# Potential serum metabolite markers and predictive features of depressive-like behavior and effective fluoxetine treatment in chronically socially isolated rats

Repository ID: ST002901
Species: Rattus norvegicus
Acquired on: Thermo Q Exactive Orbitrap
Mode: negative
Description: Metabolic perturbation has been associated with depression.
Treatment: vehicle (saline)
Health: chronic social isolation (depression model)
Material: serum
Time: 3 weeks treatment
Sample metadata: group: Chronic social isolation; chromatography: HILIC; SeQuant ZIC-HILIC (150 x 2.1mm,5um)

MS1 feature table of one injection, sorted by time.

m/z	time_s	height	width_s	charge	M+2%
168.9821	404	1.4e5	23	-	-
184.9590	404	1.2e5	10	-	-
187.8617	404	9.7e4	13	-	-
173.0939	404	9.7e4	13	-	-
168.0345	404	9.4e4	13	-	-
808.5503	404	9.1e4	13	1	-
792.5542	404	8.1e4	13	-	-
164.8370	404	7.4e4	20	-	-
790.5399	404	6.2e4	13	-	-
197.0132	404	6.0e4	13	-	-
141.8691	404	5.0e4	13	-	-
92.9286	404	4.3e4	13	-	-
192.0345	404	3.8e4	13	-	-
214.8806	404	3.4e4	16	-	-
820.5860	404	3.0e4	13	-	-
143.8662	404	2.8e4	16	-	-
62.9853	404	1.8e4	66	-	-
89.0374	404	1.7e4	93	-	-
121.9453	404	1.5e4	36	-	-
197.8086	407	3.7e5	10	-	-
199.8056	407	1.7e5	10	-	-
247.0827	407	1.3e5	20	-	-
189.8588	407	6.3e4	16	-	-
780.5194	407	4.3e4	20	-	-
257.8193	407	4.1e4	13	-	-
447.0931	407	3.8e4	17	-	-
255.8223	407	3.5e4	33	-	-
140.0113	407	2.4e4	23	-	-
535.1824	407	2.3e4	10	-	-
134.0188	407	2.0e4	46	-	-
280.0859	407	1.6e4	13	-	-
774.5450	410	2.2e5	10	1	-
187.0426	410	1.2e5	13	-	-
326.0881	410	8.1e4	13	-	-
804.5909	410	7.8e4	10	-	-
322.0933	410	5.4e4	13	-	-
534.1835	410	3.3e4	13	-	-
219.0321	410	3.1e4	13	-	-
186.0464	410	2.9e4	13	-	-
182.9975	410	2.9e4	13	-	-
314.1013	410	2.1e4	13	-	-
164.0476	410	1.5e4	20	-	-
204.0409	410	1.3e4	17	-	-
750.5446	414	5.0e5	13	1	-
92.0352	414	4.3e5	17	-	-
748.5293	414	4.0e5	13	1	-
278.1244	414	4.0e5	17	1	-
746.5132	414	2.0e5	13	-	-
778.5763	414	1.8e5	13	1	-
266.0702	414	1.4e5	13	-	-
341.1200	414	1.1e5	13	-	-
293.1756	414	8.7e4	40	1	-
158.0832	414	6.6e4	20	-	-
806.6069	414	5.5e4	13	-	-
238.0758	414	4.7e4	13	-	-
234.1349	414	2.3e4	14	-	-
284.1383	414	1.5e4	14	-	-
112.0166	414	1.1e4	27	-	-
146.0371	414	9.0e3	17	-	-
883.5346	417	3.2e5	14	1	-
722.5136	417	2.2e5	10	1	-
75.0089	417	1.6e5	17	-	-
98.3982	417	1.2e5	10	-	-
871.5344	417	1.1e5	17	1	-
179.0028	417	7.4e4	14	-	-
373.0347	417	6.4e4	14	-	-
881.5188	417	4.9e4	10	-	-
394.1539	417	3.1e4	17	-	-
161.0229	417	1.3e4	27	-	-
98.9078	417	9.8e3	20	-	-
319.2276	417	9.6e3	34	-	-
185.1189	417	8.2e3	27	-	-
766.5399	420	4.3e5	14	1	-
738.5084	420	2.4e5	14	1	-
445.0775	420	1.2e5	14	-	-
173.9983	420	7.7e4	14	-	-
764.5239	420	7.6e4	20	1	-
254.0724	420	6.9e4	23	-	-
214.9745	420	5.9e4	14	-	-
89.0021	420	5.5e4	24	-	-
194.9974	420	4.0e4	14	-	-
752.5242	420	2.1e4	17	-	-
145.0882	420	8.2e3	44	-	-
861.5502	424	5.0e5	20	1	15
740.5229	424	1.2e5	17	1	-
268.9970	424	9.9e4	17	-	-
752.5571	424	9.4e4	20	1	18
724.5287	424	7.8e4	10	1	-
302.0337	424	5.7e4	14	-	-
780.5884	424	5.0e4	20	1	-
507.2724	424	4.8e4	17	-	-
847.5344	424	3.5e4	13	1	-
509.2889	424	3.4e4	14	-	-
165.0201	424	3.0e4	17	-	-
135.0310	424	2.5e4	24	-	-
369.0824	424	2.3e4	17	-	-
808.6211	424	1.6e4	24	-	-
221.1549	424	1.1e4	20	-	-
173.9633	424	1.1e4	30	-	-
127.9405	424	8.9e3	27	-	-
742.5393	427	4.9e5	13	1	16
714.5083	427	3.8e5	10	1	23
338.0881	427	1.6e5	23	1	-
873.5131	427	8.9e4	17	1	-
89.0472	427	6.4e4	20	-	-
276.0544	427	6.2e4	13	-	-
483.2725	427	4.9e4	13	-	-
392.1384	427	1.2e4	17	-	-
79.9560	427	1.0e4	27	-	-
263.0229	430	3.6e5	13	-	-
275.0231	430	1.9e5	10	-	-
277.1556	430	1.6e5	13	-	-
246.1095	430	1.2e5	20	1	-
311.0771	430	7.2e4	13	-	-
762.5086	430	5.7e4	17	1	-
549.1610	430	5.7e4	17	-	-
294.0652	430	5.1e4	13	-	-
728.5600	430	3.6e4	17	-	-
700.5283	430	3.5e4	13	-	-
171.9479	430	2.7e4	37	-	-
754.5035	430	2.4e4	17	-	-
206.9968	430	2.3e4	40	-	-
756.5912	430	2.2e4	17	1	-
780.5188	430	1.8e4	17	-	-
132.0315	430	1.1e4	13	-	-
236.1056	430	1.1e4	37	-	-
401.0838	430	1.1e4	17	-	-
212.0418	430	1.0e4	37	-	-
157.0516	430	8.7e3	27	-	-
191.1086	430	7.8e3	20	-	-
169.0185	434	8.1e4	17	-	-
162.0418	434	7.5e4	17	-	-
195.0516	434	6.2e4	30	-	-
849.5129	434	4.6e4	13	-	-
322.0948	434	4.3e4	30	-	-
299.0771	434	3.9e4	10	-	-
255.0879	434	3.1e4	20	-	-
782.5340	434	3.1e4	23	1	-
295.0127	434	3.0e4	27	-	-
185.0230	434	3.0e4	13	-	-
809.5184	434	2.2e4	23	-	-
362.0887	434	2.1e4	13	-	-
798.5284	434	2.1e4	13	-	-
165.9070	434	2.0e4	23	-	-
778.5034	434	1.4e4	13	-	-
310.0965	437	3.4e5	17	1	-
94.9816	437	2.8e5	10	-	-
116.9085	437	2.4e5	47	-	-
248.0801	437	2.3e5	17	2	-
249.0075	437	1.6e5	20	-	-
497.1672	437	1.4e5	17	1	-
89.0032	437	7.3e4	20	-	-
332.0444	437	7.2e4	17	-	-
162.8950	437	4.5e4	33	-	-
138.0208	437	3.8e4	76	-	-
180.8797	437	3.6e4	23	-	-
190.0553	437	3.2e4	13	-	-
796.5131	437	1.9e4	17	-	-
153.0316	437	1.1e4	47	-	-
193.0361	437	1.1e4	23	-	-
247.0632	437	1.1e4	20	-	-
362.8757	437	1.1e4	37	-	-
68.9957	437	1.1e4	53	-	-
183.8987	437	1.0e4	23	-	-
150.9927	437	9.3e3	17	-	-
353.2003	437	8.3e3	34	-	-
197.8086	440	5.0e5	13	-	-
195.8115	440	4.0e5	13	-	-
103.0411	440	3.6e5	23	-	-
119.0362	440	3.1e5	30	-	-
86.0002	440	2.7e5	70	-	-
207.0515	440	2.4e5	63	-	-
199.8057	440	2.4e5	13	-	-
134.8663	440	2.2e5	63	-	-
264.0546	440	2.2e5	20	1	-
75.0090	440	2.1e5	53	-	-
243.1714	440	1.9e5	13	-	-
377.0700	440	1.9e5	13	-	-
265.0927	440	1.9e5	13	1	-
220.9842	440	1.8e5	13	-	-
228.0103	440	1.3e5	13	-	-
187.0427	440	1.3e5	27	1	-
155.8753	440	1.2e5	20	-	-
768.5546	440	9.5e4	10	1	-
225.0620	440	9.3e4	43	1	-
136.8644	440	9.2e4	63	-	-
215.0334	440	9.2e4	27	-	-
187.8617	440	8.7e4	20	-	-
144.0314	440	8.3e4	30	-	-
178.8813	440	8.3e4	23	-	-
325.0930	440	7.4e4	10	-	-
73.9707	440	7.3e4	173	-	-
242.0520	440	7.1e4	27	-	-
157.8731	440	5.3e4	23	-	-
138.0320	440	5.2e4	53	-	-
255.8223	440	5.1e4	17	-	-
257.8194	440	4.7e4	17	-	-
283.0783	440	4.4e4	23	-	-
241.0726	440	4.4e4	13	-	-
201.8028	440	4.3e4	13	-	-
373.0922	440	4.2e4	13	-	-
93.0101	440	4.0e4	53	-	-
115.0221	440	3.8e4	20	-	-
796.5864	440	3.4e4	17	-	-
186.0463	440	3.4e4	27	-	-
256.0596	440	3.0e4	23	-	-
189.9323	440	2.9e4	113	-	-
248.9218	440	2.9e4	20	-	-
794.5700	440	2.9e4	37	-	-
157.0126	440	2.8e4	27	-	-
324.1122	440	2.7e4	20	-	-
143.8662	440	2.5e4	17	-	-
328.0885	440	2.4e4	17	-	-
175.0732	440	2.2e4	33	-	-
193.8161	440	2.2e4	17	-	-
192.9295	440	2.1e4	23	-	-
343.1031	440	1.9e4	17	-	-
159.8705	440	1.8e4	17	-	-
146.9245	440	1.3e4	30	-	-
125.8744	440	1.3e4	13	-	-
229.9527	440	1.2e4	20	-	-
68.0142	440	1.1e4	34	-	-
146.9671	440	1.1e4	17	-	-
132.8691	444	3.5e5	13	-	-
66.0097	444	1.0e5	83	-	-
164.8370	444	7.9e4	20	-	-
189.8589	444	6.5e4	17	-	-
330.0289	444	5.3e4	13	-	-
141.8691	444	4.0e4	17	-	-
89.0164	444	4.0e4	30	-	-
217.0301	444	2.6e4	23	-	-
206.0675	444	2.1e4	20	-	-
364.1072	444	1.8e4	23	-	-
170.8342	444	1.7e4	17	-	-
89.0381	444	1.5e4	23	-	-
89.0113	444	1.3e4	40	-	-
366.1224	444	8.6e3	27	-	-
222.0809	447	7.1e4	13	-	-
164.0398	447	5.6e4	13	-	-
127.0889	447	4.1e4	17	-	-
187.9426	447	3.2e4	73	-	-
236.9790	447	2.9e4	13	-	-
79.9571	447	2.8e4	13	-	-
124.0086	447	2.6e4	17	-	-
185.0132	447	2.1e4	20	-	-
89.0362	447	1.6e4	23	-	-
77.0157	447	8.0e3	40	-	-
429.0826	451	3.2e5	10	-	-
810.5293	451	2.9e5	13	1	-
78.9187	451	2.8e5	10	-	-
624.2616	451	2.2e5	13	-	-
178.8161	451	1.9e5	10	-	-
205.9971	451	1.8e5	13	-	-
199.9973	451	1.2e5	13	-	-
287.6117	451	1.2e5	17	-	-
288.6197	451	7.2e4	20	-	-
520.2314	451	6.9e4	13	-	-
481.2357	451	6.5e4	17	-	-
418.0274	451	4.7e4	13	-	-
89.0484	451	3.5e4	33	-	-
188.0935	451	2.9e4	23	-	-
321.0434	451	2.1e4	13	-	-
120.0138	451	1.3e4	17	-	-
92.0351	454	5.2e5	40	-	-
412.9641	454	4.5e5	13	1	-
166.0010	454	2.8e5	13	-	-
206.9769	454	2.4e5	13	-	-
252.0432	454	1.5e5	13	-	-
204.7919	454	1.5e5	10	-	-
435.2528	454	1.5e5	16	1	-
333.0074	454	1.5e5	13	-	-
419.1348	454	8.9e4	17	-	-
437.2677	454	6.4e4	16	-	-
354.1193	454	4.7e4	10	-	-
434.9459	454	4.4e4	13	-	-
788.5453	454	3.1e4	20	1	-
152.9955	454	3.1e4	23	-	-
485.2670	454	2.7e4	17	-	-
401.0002	454	2.5e4	13	-	-
483.2518	454	2.4e4	13	-	-
132.0678	454	1.9e4	27	-	-
89.0070	454	1.8e4	87	-	-
362.1026	454	1.6e4	13	-	-
250.7389	457	5.2e5	20	-	-
333.6528	457	4.4e5	16	-	-
252.0548	457	3.8e5	10	-	-
252.7367	457	3.5e5	20	-	-
327.6596	457	2.4e5	16	-	-
409.2359	457	2.3e5	23	1	-
258.9821	457	2.0e5	23	-	-
294.0653	457	9.1e4	16	-	-
335.6502	457	7.4e4	16	-	-
126.0322	457	6.8e4	23	-	-
206.9868	457	6.7e4	13	-	-
201.8223	457	6.4e4	13	-	-
184.9462	457	6.1e4	20	-	-
228.9719	457	5.8e4	30	-	-
286.9771	457	5.4e4	20	-	-
199.8242	457	4.2e4	13	-	-
200.0571	457	3.7e4	16	-	-
407.2200	457	3.4e4	20	-	-
156.0677	457	1.7e4	16	-	-
537.1617	460	4.4e5	16	1	108
513.1617	460	4.0e5	16	1	100
449.0089	460	3.2e5	13	-	-
493.0988	460	3.1e5	10	-	-
369.0827	460	2.0e5	16	-	-
257.0780	460	1.2e5	13	-	-
491.1598	460	1.1e5	13	-	-
178.8449	460	1.1e5	20	-	-
180.8429	460	1.0e5	23	-	-
277.7577	460	7.5e4	16	-	-
265.8523	460	6.6e4	20	-	-
267.8501	460	6.0e4	20	-	-
231.0625	460	5.5e4	13	-	-
251.0039	460	4.4e4	16	-	-
253.0017	460	3.5e4	13	-	-
517.1753	460	3.5e4	13	-	-
489.1426	460	3.4e4	20	-	-
121.0057	460	1.6e4	46	-	-
126.9236	464	3.7e5	13	-	-
451.0066	464	3.3e5	13	-	-
180.8279	464	2.9e5	16	-	-
184.8236	464	2.9e5	16	-	-
124.9256	464	2.9e5	13	-	-
302.6819	464	1.8e5	16	-	-
306.6780	464	1.8e5	20	-	-
489.1616	464	1.0e5	13	-	-
290.6951	464	9.6e4	16	-	-
186.9442	464	8.4e4	20	-	-
89.0019	464	6.0e4	33	-	-
89.0468	464	5.3e4	23	-	-
369.6136	464	4.1e4	13	-	-
473.2306	464	3.9e4	16	-	-
392.0207	464	3.1e4	16	-	-
215.0026	464	2.1e4	20	-	-
127.9405	464	1.2e4	30	-	-
224.7633	467	4.9e5	26	-	-
261.0072	467	4.3e5	13	-	-
220.7672	467	3.1e5	26	-	-
304.6801	467	2.2e5	20	3	-
387.6709	467	2.0e5	13	-	-
260.9801	467	1.9e5	23	-	-
345.0190	467	1.6e5	13	-	-
226.7614	467	1.4e5	26	-	-
347.0168	467	1.3e5	16	-	-
345.7187	467	9.2e4	16	-	-
308.6762	467	8.6e4	16	-	-
553.1020	467	7.9e4	16	-	-
347.7165	467	7.6e4	13	-	-
301.6830	467	7.2e4	13	-	-
303.6810	467	6.2e4	16	-	-
305.6794	467	6.2e4	16	-	-
308.0774	467	5.6e4	13	-	-
230.9700	467	4.9e4	23	-	-
275.7600	467	4.5e4	16	-	-
146.9074	467	4.3e4	16	-	-
148.9053	467	4.3e4	16	-	-
89.0153	467	4.1e4	30	-	-
301.7700	467	3.3e4	16	-	-
94.0055	467	2.2e4	46	-	-
181.8431	467	1.4e4	13	-	-
287.0077	470	2.3e5	13	-	-
265.0928	470	2.1e5	16	-	-
313.0928	470	1.1e5	20	-	-
490.3306	470	1.0e5	23	-	-
93.0102	470	4.7e4	30	-	-
89.0338	470	4.3e4	90	-	-
199.0729	470	2.7e4	20	-	-
208.0548	470	1.8e4	60	-	-
197.0673	473	5.0e5	13	-	-
170.9978	473	4.1e5	13	-	-
178.8161	473	3.0e5	17	-	-
176.8181	473	2.4e5	17	-	-
180.8139	473	1.6e5	17	-	-
230.9969	473	1.1e5	23	-	-
207.9947	473	8.6e4	20	-	-
193.0359	473	7.9e4	17	-	-
250.0390	473	5.9e4	17	-	-
241.0932	473	5.4e4	23	-	-
209.8563	473	2.6e4	33	-	-
94.9728	473	2.5e4	93	-	-
82.0303	473	2.0e4	23	-	-
113.9902	473	2.0e4	70	-	-
524.2777	477	4.8e5	13	1	-
119.0362	477	2.9e5	17	-	-
106.9820	477	2.2e5	13	-	-
528.3095	477	2.0e5	13	-	-
255.0803	477	1.8e5	10	-	-
526.2940	477	1.6e5	13	-	-
125.9922	477	1.1e5	13	-	-
536.3720	477	7.9e4	10	-	-
94.9816	477	6.3e4	13	-	-
122.9772	477	5.6e4	10	-	-
167.0028	477	3.9e4	13	-	-
303.2328	477	1.8e4	23	-	-
362.8752	477	1.7e4	23	-	-
89.0101	477	1.2e4	34	-	-
145.0153	480	4.5e5	33	1	-
504.3095	480	3.3e5	13	-	-
